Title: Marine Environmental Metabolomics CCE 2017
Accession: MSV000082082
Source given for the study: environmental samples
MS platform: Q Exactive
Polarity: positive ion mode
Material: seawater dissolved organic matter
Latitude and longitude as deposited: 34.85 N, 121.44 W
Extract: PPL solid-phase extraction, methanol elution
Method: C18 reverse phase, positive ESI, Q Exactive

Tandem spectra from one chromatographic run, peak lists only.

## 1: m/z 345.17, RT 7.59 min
107.086=4.8%
119.086=3.9%
121.101=3.9%
159.117=5.0%
183.118=2.6%
237.165=5.4%
239.142=3.9%
253.159=5.6%
257.154=4.4%
271.170=4.2%
281.154=12.9%
287.126=3.7%
299.164=12.1%
299.201=5.3%
309.147=5.1%
327.159=18.8%
327.194=7.6%
345.168=100.0%

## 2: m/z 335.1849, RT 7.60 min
119.086=23.1%
145.101=28.0%
159.117=25.6%
161.096=24.8%
185.132=22.1%
187.112=23.4%
243.138=22.4%
243.175=23.6%
253.158=22.1%
257.154=23.3%
271.169=45.7%
275.164=22.0%
289.144=22.5%
289.180=55.2%
299.164=44.6%
317.138=25.4%
317.175=85.6%
335.185=100.0%

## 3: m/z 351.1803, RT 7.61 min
95.086=40.3%
107.085=34.6%
119.086=32.3%
121.101=36.7%
133.101=36.5%
145.101=28.4%
173.133=32.2%
185.133=30.9%
217.123=27.7%
245.153=34.0%
259.169=47.5%
269.152=38.1%
287.164=76.9%
305.175=52.3%
315.159=55.6%
333.170=100.0%
333.207=31.6%
351.185=70.0%

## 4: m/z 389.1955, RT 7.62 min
95.086=7.7%
107.085=9.5%
109.065=4.3%
109.101=4.5%
123.080=4.1%
133.101=7.3%
171.117=7.5%
175.112=4.3%
297.184=7.4%
307.169=4.5%
311.164=7.2%
325.180=16.0%
325.215=6.8%
343.190=13.9%
353.175=11.8%
371.146=7.2%
371.185=22.7%
389.195=100.0%

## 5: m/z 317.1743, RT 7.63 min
105.070=17.9%
109.101=14.3%
119.086=17.2%
133.101=15.4%
145.102=18.7%
157.102=20.5%
159.117=25.3%
171.117=18.5%
183.117=13.0%
189.128=13.6%
211.149=22.6%
229.159=14.2%
253.159=20.0%
271.169=42.2%
271.205=12.8%
299.164=38.4%
299.200=17.0%
317.174=100.0%

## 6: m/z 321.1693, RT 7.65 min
95.085=14.5%
107.085=18.1%
145.101=20.0%
157.102=21.8%
159.117=23.1%
173.133=14.4%
187.111=19.0%
201.128=14.2%
215.144=19.3%
229.159=18.6%
243.139=19.5%
257.153=41.7%
261.148=17.3%
275.164=34.8%
285.148=32.3%
303.158=58.7%
303.195=26.9%
321.169=100.0%

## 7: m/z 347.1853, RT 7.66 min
84.081=11.4%
93.070=10.4%
95.086=12.1%
107.086=12.0%
119.086=11.3%
145.101=9.9%
157.101=9.1%
171.117=9.6%
213.127=8.9%
255.174=12.1%
269.155=12.0%
283.169=29.5%
287.164=10.1%
301.179=29.4%
311.163=18.4%
329.138=8.6%
329.174=46.2%
347.183=100.0%

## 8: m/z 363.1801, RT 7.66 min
81.070=12.9%
107.086=12.0%
119.086=12.3%
133.101=12.1%
145.101=13.1%
171.117=13.2%
253.159=11.9%
257.154=12.7%
271.170=18.7%
281.152=16.4%
299.164=44.7%
299.200=14.9%
303.159=16.6%
317.176=28.9%
327.159=22.4%
345.170=39.1%
345.206=12.4%
363.179=100.0%

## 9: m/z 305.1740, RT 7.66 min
107.086=17.9%
119.086=13.8%
157.102=25.5%
159.117=18.3%
171.117=16.5%
185.133=17.5%
187.112=14.3%
199.148=15.2%
203.107=16.6%
217.159=14.4%
227.143=16.8%
241.159=24.1%
245.154=28.8%
259.134=15.3%
259.169=36.7%
269.154=20.6%
287.164=57.9%
305.174=100.0%

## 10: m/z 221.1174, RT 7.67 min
81.070=3.6%
83.049=18.7%
105.070=4.4%
109.065=7.7%
119.086=6.0%
133.101=6.7%
137.060=38.1%
147.117=4.8%
159.117=4.2%
161.096=8.9%
161.133=5.4%
165.055=100.0%
175.112=12.5%
175.148=5.4%
179.106=2.3%
193.122=5.5%
203.107=10.4%
221.117=30.9%

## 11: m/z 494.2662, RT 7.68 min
79.055=2.6%
80.050=3.7%
81.057=4.2%
95.049=5.8%
96.081=100.0%
119.085=2.2%
378.279=3.7%
396.290=12.2%
476.256=2.3%
494.267=45.8%

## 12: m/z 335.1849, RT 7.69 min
95.086=16.8%
107.086=16.7%
109.101=20.5%
119.086=19.0%
133.101=17.3%
159.117=20.1%
171.117=16.6%
175.112=17.6%
243.138=18.0%
243.175=17.7%
257.153=19.4%
271.169=53.0%
289.143=18.1%
289.179=36.1%
299.164=37.6%
317.138=23.0%
317.174=76.6%
335.184=100.0%

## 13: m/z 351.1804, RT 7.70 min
109.101=37.5%
133.101=32.4%
145.101=30.7%
159.117=28.4%
173.133=37.5%
187.112=28.9%
231.138=31.1%
241.159=31.8%
245.153=38.0%
259.169=58.8%
269.155=51.5%
287.163=73.8%
287.201=32.5%
305.174=63.2%
315.158=71.0%
333.170=100.0%
333.206=37.3%
351.179=53.5%

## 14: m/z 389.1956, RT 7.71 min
95.085=10.3%
123.080=4.8%
133.101=4.3%
145.101=4.1%
161.096=4.3%
171.117=8.3%
197.133=4.7%
297.184=14.6%
307.170=4.6%
311.163=5.0%
325.180=15.3%
327.194=4.4%
343.153=4.6%
343.191=12.4%
353.174=12.7%
371.148=4.9%
371.185=22.7%
389.195=100.0%

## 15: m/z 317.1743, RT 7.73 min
95.086=8.9%
107.086=10.6%
109.101=11.8%
119.086=11.2%
157.101=15.4%
171.117=12.5%
173.096=9.0%
183.117=10.1%
211.149=11.4%
215.107=8.9%
225.165=9.5%
253.159=11.2%
257.153=13.5%
271.169=29.5%
299.128=14.7%
299.163=38.2%
299.199=9.9%
317.174=100.0%

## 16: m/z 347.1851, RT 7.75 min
93.070=9.3%
107.085=11.8%
135.081=16.9%
157.101=10.2%
171.118=12.7%
185.132=18.3%
195.101=14.5%
213.128=9.8%
227.143=8.6%
241.159=12.7%
255.174=11.4%
269.153=18.6%
283.169=34.8%
287.164=13.2%
301.179=32.9%
311.163=24.2%
329.174=44.8%
347.184=100.0%

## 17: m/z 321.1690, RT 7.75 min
107.086=16.7%
109.065=18.7%
119.086=17.5%
133.101=16.0%
145.101=18.7%
173.097=15.0%
173.133=19.0%
187.148=16.1%
215.143=17.1%
229.159=21.2%
243.138=21.4%
257.154=38.9%
261.148=14.9%
275.164=40.5%
285.148=34.4%
303.159=75.5%
303.194=24.4%
321.170=100.0%

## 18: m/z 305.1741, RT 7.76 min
107.086=11.9%
121.101=12.1%
135.081=14.8%
145.101=11.2%
159.117=11.0%
163.075=13.1%
173.133=15.2%
185.133=10.8%
199.148=10.7%
203.108=10.3%
205.122=17.4%
227.143=12.7%
241.159=16.1%
245.153=24.7%
259.169=27.5%
269.153=18.8%
287.164=59.7%
305.174=100.0%

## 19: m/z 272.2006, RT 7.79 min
83.049=1.3%
99.080=2.0%
134.096=20.8%
146.060=1.5%
158.097=13.0%
160.076=3.0%
174.128=22.9%
198.128=3.2%
214.159=11.2%
216.139=48.6%
231.136=1.5%
254.191=2.0%
272.201=100.0%

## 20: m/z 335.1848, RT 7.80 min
109.101=18.2%
121.101=18.0%
147.117=17.9%
157.101=17.3%
159.117=23.9%
171.117=17.8%
173.096=18.9%
187.112=22.5%
243.138=22.4%
243.174=20.7%
271.169=51.0%
275.163=17.3%
289.143=27.2%
289.179=43.7%
299.164=42.4%
317.138=21.2%
317.174=73.7%
335.184=100.0%

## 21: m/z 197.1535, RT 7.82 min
81.070=20.3%
83.086=32.0%
95.086=51.8%
97.065=4.9%
97.101=6.6%
107.086=5.8%
109.101=10.2%
111.080=5.9%
123.080=23.8%
133.101=5.3%
135.117=5.1%
137.133=89.8%
141.091=38.5%
151.148=9.1%
155.143=100.0%
169.159=8.8%
179.107=12.6%
197.154=19.8%

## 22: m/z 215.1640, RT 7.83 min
81.070=6.0%
83.086=10.7%
95.086=15.4%
97.065=2.3%
109.101=2.5%
113.096=4.9%
123.080=7.8%
127.076=2.8%
137.133=39.9%
139.112=3.3%
141.091=15.3%
151.148=5.1%
155.143=100.0%
169.159=19.7%
197.154=52.2%
215.164=2.8%

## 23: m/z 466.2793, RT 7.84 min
84.043=8.2%
85.063=2.2%
102.053=13.4%
119.084=2.3%
124.074=6.4%
125.058=2.1%
128.069=3.1%
142.085=6.5%
222.149=5.3%
234.148=9.7%
347.221=2.4%
448.270=100.0%
466.280=75.0%

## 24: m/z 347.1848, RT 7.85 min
95.086=9.4%
107.086=11.7%
119.086=9.4%
121.101=11.7%
145.102=13.7%
159.117=9.7%
162.055=9.0%
171.117=10.7%
237.164=9.1%
255.175=11.1%
283.169=30.1%
287.164=9.7%
297.123=16.6%
301.143=10.5%
301.179=25.7%
311.164=17.2%
329.174=42.8%
347.184=100.0%

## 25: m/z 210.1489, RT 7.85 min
81.070=1.7%
85.065=6.8%
95.086=2.6%
99.081=4.8%
107.085=3.4%
123.081=16.2%
124.112=1.4%
126.091=4.9%
140.107=4.9%
149.096=4.2%
150.091=3.7%
151.111=6.5%
164.107=1.5%
168.077=1.7%
168.138=33.4%
178.135=5.4%
192.138=4.8%
210.149=100.0%

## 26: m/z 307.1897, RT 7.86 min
95.086=17.9%
107.086=9.4%
121.102=9.1%
133.102=12.2%
145.101=11.8%
173.133=9.1%
219.138=9.3%
231.138=12.9%
243.138=10.9%
243.174=10.5%
247.169=13.1%
249.148=13.8%
261.148=11.3%
261.185=16.9%
271.169=18.9%
289.143=16.5%
289.180=52.6%
307.190=100.0%

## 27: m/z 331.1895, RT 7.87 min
95.086=6.0%
107.086=5.5%
119.086=5.3%
159.117=3.3%
169.101=3.2%
177.090=6.6%
183.117=5.7%
185.097=3.2%
197.133=6.9%
225.163=4.4%
229.123=5.5%
267.174=6.5%
271.170=6.8%
285.149=8.3%
285.185=14.9%
313.143=6.9%
313.180=21.6%
331.189=100.0%

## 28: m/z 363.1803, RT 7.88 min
95.086=19.6%
107.085=18.0%
109.101=15.9%
121.101=15.9%
145.101=16.4%
157.102=17.4%
161.096=15.8%
171.117=18.7%
257.153=23.4%
271.169=29.7%
281.153=15.7%
299.164=45.1%
317.174=42.5%
327.160=21.6%
327.195=17.5%
345.169=63.5%
345.207=26.3%
363.179=100.0%

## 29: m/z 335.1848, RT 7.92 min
95.086=22.5%
109.065=19.5%
109.101=23.9%
119.086=27.3%
133.101=23.3%
153.054=19.1%
157.101=21.8%
159.117=19.7%
161.096=19.5%
171.117=23.9%
243.138=21.1%
261.149=40.1%
271.169=45.1%
289.179=49.4%
299.163=42.5%
317.175=71.3%
317.211=35.4%
335.184=100.0%

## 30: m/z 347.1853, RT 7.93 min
95.086=9.2%
107.086=11.0%
119.086=9.3%
157.101=8.5%
159.117=7.5%
185.133=7.5%
197.133=6.9%
205.122=6.8%
241.160=7.7%
255.174=8.3%
283.169=23.3%
287.164=8.1%
291.123=10.7%
301.179=19.8%
311.163=15.1%
329.138=9.0%
329.175=36.6%
347.184=100.0%

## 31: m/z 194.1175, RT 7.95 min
107.049=3.8%
135.044=51.0%
149.060=2.1%
194.118=100.0%

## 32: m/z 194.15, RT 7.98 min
83.086=4.9%
107.049=7.8%
135.044=100.0%
166.159=4.3%
170.973=3.1%

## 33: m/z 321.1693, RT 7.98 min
95.086=18.9%
107.086=18.0%
119.085=19.9%
121.101=22.4%
157.101=18.5%
159.117=38.8%
173.096=18.2%
187.148=24.2%
229.159=19.2%
233.154=19.1%
243.138=20.4%
257.154=43.6%
261.148=17.6%
275.164=43.7%
285.148=35.3%
303.159=74.9%
303.195=22.2%
321.169=100.0%

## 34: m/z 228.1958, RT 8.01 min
81.070=43.8%
83.086=36.8%
93.070=10.6%
95.086=100.0%
97.065=8.7%
97.101=24.1%
109.101=63.5%
119.086=15.8%
133.101=20.8%
137.096=9.3%
147.117=12.2%
151.148=11.2%
163.940=11.1%
175.148=62.3%
181.951=9.7%
193.159=27.6%
211.170=10.2%
228.197=11.4%

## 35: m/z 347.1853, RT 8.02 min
119.086=9.5%
121.101=9.4%
145.101=10.8%
147.117=13.1%
151.076=9.8%
157.102=9.2%
159.117=9.3%
171.117=15.8%
193.086=24.2%
241.159=10.0%
255.175=14.0%
273.185=11.4%
283.169=27.9%
291.122=10.2%
301.180=26.9%
311.163=14.9%
329.175=44.1%
347.185=100.0%

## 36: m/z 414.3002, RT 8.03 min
80.050=2.0%
81.058=2.5%
81.070=2.4%
93.070=2.1%
94.065=1.9%
95.049=2.2%
95.085=2.0%
96.081=82.3%
98.097=7.4%
107.086=2.5%
109.065=2.5%
126.092=4.8%
320.259=5.8%
373.162=4.5%
373.204=2.6%
378.279=1.9%
396.291=14.1%
414.301=100.0%

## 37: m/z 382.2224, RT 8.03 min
81.070=3.6%
125.060=7.1%
139.076=7.0%
147.117=7.4%
161.133=4.7%
193.122=4.4%
195.138=11.2%
217.122=6.6%
245.118=4.1%
255.174=6.0%
273.185=20.7%
283.169=7.2%
291.195=16.1%
301.179=24.8%
319.190=18.7%
329.175=5.3%
347.186=100.0%
365.197=56.1%

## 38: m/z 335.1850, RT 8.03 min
95.086=23.5%
107.086=28.6%
109.065=23.1%
119.085=21.4%
133.101=23.7%
147.117=25.2%
159.117=29.5%
161.096=25.8%
171.117=21.6%
229.159=31.1%
253.158=23.3%
257.153=26.2%
271.169=70.2%
289.179=39.1%
299.163=37.6%
317.138=26.5%
317.174=79.3%
335.183=100.0%

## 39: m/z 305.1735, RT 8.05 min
105.070=12.5%
109.065=14.2%
119.086=16.0%
145.101=14.7%
147.117=11.8%
159.117=14.8%
171.117=15.2%
185.132=14.2%
187.112=13.4%
203.144=11.8%
227.144=12.6%
241.159=25.9%
245.155=20.9%
259.169=29.6%
269.154=17.6%
287.164=52.8%
287.200=12.6%
305.174=100.0%

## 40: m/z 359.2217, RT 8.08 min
97.065=5.7%
107.085=2.3%
119.086=3.7%
121.101=2.8%
145.101=2.8%
147.080=4.7%
149.096=2.3%
159.081=2.5%
225.128=2.4%
243.138=100.0%
299.200=11.7%
359.221=3.4%

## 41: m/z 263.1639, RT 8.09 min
105.070=4.7%
119.086=10.3%
133.101=7.2%
147.081=8.7%
157.102=6.4%
159.117=5.8%
161.096=12.2%
179.107=4.9%
185.132=5.4%
189.091=8.3%
203.106=5.1%
203.143=8.0%
207.102=9.5%
217.122=4.3%
217.159=8.0%
245.117=8.8%
245.154=18.0%
263.164=100.0%

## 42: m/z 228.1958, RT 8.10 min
81.070=42.4%
83.086=39.7%
93.070=12.1%
95.086=100.0%
97.065=9.8%
97.101=26.8%
109.101=63.8%
111.081=11.6%
119.086=16.7%
123.117=10.1%
133.101=21.8%
137.096=9.1%
147.117=11.7%
151.148=13.4%
175.148=71.3%
193.159=31.5%
211.170=8.9%
228.196=13.4%

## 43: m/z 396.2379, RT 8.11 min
83.049=100.0%
95.049=16.3%
95.085=23.5%
107.086=17.6%
115.076=13.3%
121.101=14.3%
123.081=13.3%
133.101=8.4%
139.111=15.6%
140.107=8.9%
143.070=12.3%
163.112=10.2%
165.091=39.2%
179.143=41.4%
355.190=8.6%
361.201=10.8%
378.228=13.1%
396.239=21.6%

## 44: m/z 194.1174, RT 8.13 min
107.049=2.9%
135.044=49.0%
149.060=1.5%
194.118=100.0%

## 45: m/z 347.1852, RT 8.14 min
107.086=11.1%
119.086=12.7%
157.102=10.1%
171.117=10.3%
211.147=6.9%
223.148=11.4%
237.164=10.2%
241.158=9.7%
255.175=11.4%
269.154=11.9%
283.169=27.3%
287.164=11.2%
301.179=31.3%
301.901=9.6%
311.164=23.7%
329.138=7.6%
329.174=45.9%
347.184=100.0%

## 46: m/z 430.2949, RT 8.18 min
81.034=9.2%
81.070=6.3%
91.054=4.9%
93.070=10.3%
95.049=13.5%
95.086=5.3%
96.081=71.7%
107.086=6.7%
109.065=12.4%
109.101=6.8%
112.076=63.7%
119.086=5.9%
121.065=8.1%
121.101=7.0%
124.076=7.0%
126.091=6.3%
412.286=4.9%
430.295=100.0%

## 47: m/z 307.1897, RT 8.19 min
95.086=18.4%
97.065=21.7%
107.086=8.7%
109.065=9.8%
113.096=51.7%
121.101=9.7%
145.101=11.5%
155.107=100.0%
159.117=10.9%
187.112=10.7%
201.164=8.9%
229.159=12.2%
243.175=12.4%
261.184=14.2%
271.169=14.7%
289.143=8.9%
289.179=25.2%
307.190=32.7%

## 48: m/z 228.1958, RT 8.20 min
81.070=40.0%
83.086=39.3%
93.070=11.8%
95.086=100.0%
97.065=10.5%
97.101=26.9%
109.101=63.6%
111.081=11.6%
119.086=15.5%
133.101=20.2%
137.096=8.3%
147.117=12.2%
151.148=11.8%
163.940=9.0%
175.148=69.6%
193.159=33.1%
211.169=8.5%
228.197=14.6%

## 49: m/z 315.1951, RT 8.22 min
109.101=47.4%
145.102=25.0%
157.101=29.3%
159.081=26.2%
171.117=29.6%
173.133=33.5%
185.096=46.2%
195.117=41.2%
209.133=32.7%
211.112=35.3%
223.112=92.9%
241.122=58.9%
269.154=28.9%
269.190=33.3%
279.174=42.9%
297.148=27.8%
297.185=100.0%
315.195=88.4%

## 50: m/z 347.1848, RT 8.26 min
81.070=3.6%
105.070=3.9%
107.085=3.4%
121.101=7.1%
171.117=7.2%
173.132=6.6%
175.113=3.6%
183.117=3.6%
199.148=6.5%
229.122=3.6%
269.154=3.5%
283.170=15.1%
287.166=3.9%
301.180=18.2%
311.164=12.4%
329.175=27.3%
329.211=3.8%
347.184=100.0%

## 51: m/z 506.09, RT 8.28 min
96.081=2.0%
102.056=2.0%
434.134=64.9%
470.111=100.0%
506.083=51.6%

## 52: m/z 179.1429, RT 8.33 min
79.054=5.6%
81.070=87.8%
91.054=2.2%
93.070=2.5%
95.086=3.7%
97.065=3.7%
99.081=2.2%
105.070=2.7%
119.086=2.7%
133.101=7.9%
135.117=2.9%
136.065=2.6%
161.133=30.8%
179.143=100.0%

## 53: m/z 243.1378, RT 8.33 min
93.071=5.5%
95.049=5.9%
95.086=7.9%
97.065=43.9%
105.070=5.4%
119.086=17.4%
139.076=6.3%
145.101=6.8%
147.081=91.3%
155.087=5.6%
159.081=21.9%
183.117=8.9%
197.097=6.7%
197.133=9.4%
201.128=6.8%
215.144=5.6%
225.128=6.3%
243.137=100.0%

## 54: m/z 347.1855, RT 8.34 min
107.086=12.4%
119.086=9.4%
121.101=9.9%
133.101=11.5%
135.081=9.2%
137.060=10.0%
165.055=21.5%
165.127=14.4%
183.066=10.5%
199.112=10.3%
255.175=11.3%
269.154=9.8%
283.169=26.5%
287.164=11.7%
301.179=20.3%
311.164=14.7%
329.175=34.5%
347.184=100.0%

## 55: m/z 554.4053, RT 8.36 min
95.086=5.7%
102.055=1.9%
110.096=2.0%
138.091=2.3%
147.117=1.9%
156.102=9.7%
238.180=7.1%
266.211=1.7%
294.206=4.6%
312.216=12.1%
426.337=1.9%
444.348=7.6%
462.358=7.9%
480.369=6.5%
500.375=6.0%
518.384=16.1%
536.395=22.0%
554.406=100.0%

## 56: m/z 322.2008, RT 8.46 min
83.049=5.3%
105.070=2.8%
119.086=6.3%
173.096=3.4%
187.112=7.8%
189.127=3.9%
227.143=7.3%
230.118=2.1%
241.160=4.7%
269.153=4.8%
287.164=100.0%
305.174=22.7%
322.202=15.1%

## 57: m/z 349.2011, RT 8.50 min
95.085=35.1%
107.085=34.5%
109.102=22.0%
119.086=43.6%
133.101=27.9%
157.101=26.4%
159.117=25.4%
161.096=29.2%
171.117=26.4%
229.122=23.0%
271.170=46.1%
285.184=60.3%
289.180=25.5%
295.169=25.7%
303.195=36.4%
313.180=54.3%
331.190=100.0%
349.200=88.1%

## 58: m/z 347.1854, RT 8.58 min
121.101=9.5%
143.086=4.2%
159.117=31.3%
187.112=4.2%
201.127=13.3%
205.122=17.0%
221.154=7.3%
229.123=16.8%
247.132=16.4%
259.168=6.0%
269.153=4.2%
283.169=11.3%
287.164=10.9%
301.179=14.5%
311.164=8.3%
329.175=21.0%
329.212=7.0%
347.185=100.0%

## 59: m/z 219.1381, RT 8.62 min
121.065=4.8%
131.086=2.6%
135.044=3.3%
135.080=3.2%
149.060=5.2%
149.096=4.7%
163.076=17.7%
164.083=24.9%
177.091=100.0%
191.107=8.8%
219.138=58.7%

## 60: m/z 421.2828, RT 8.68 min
80.050=6.3%
81.070=5.9%
91.054=5.4%
93.070=4.6%
94.065=30.4%
95.086=4.0%
96.081=4.0%
105.070=4.2%
109.101=2.1%
119.086=7.2%
121.102=4.6%
133.101=6.2%
142.027=8.7%
245.226=8.2%
262.253=100.0%
280.263=12.5%
360.231=4.2%
386.248=2.1%
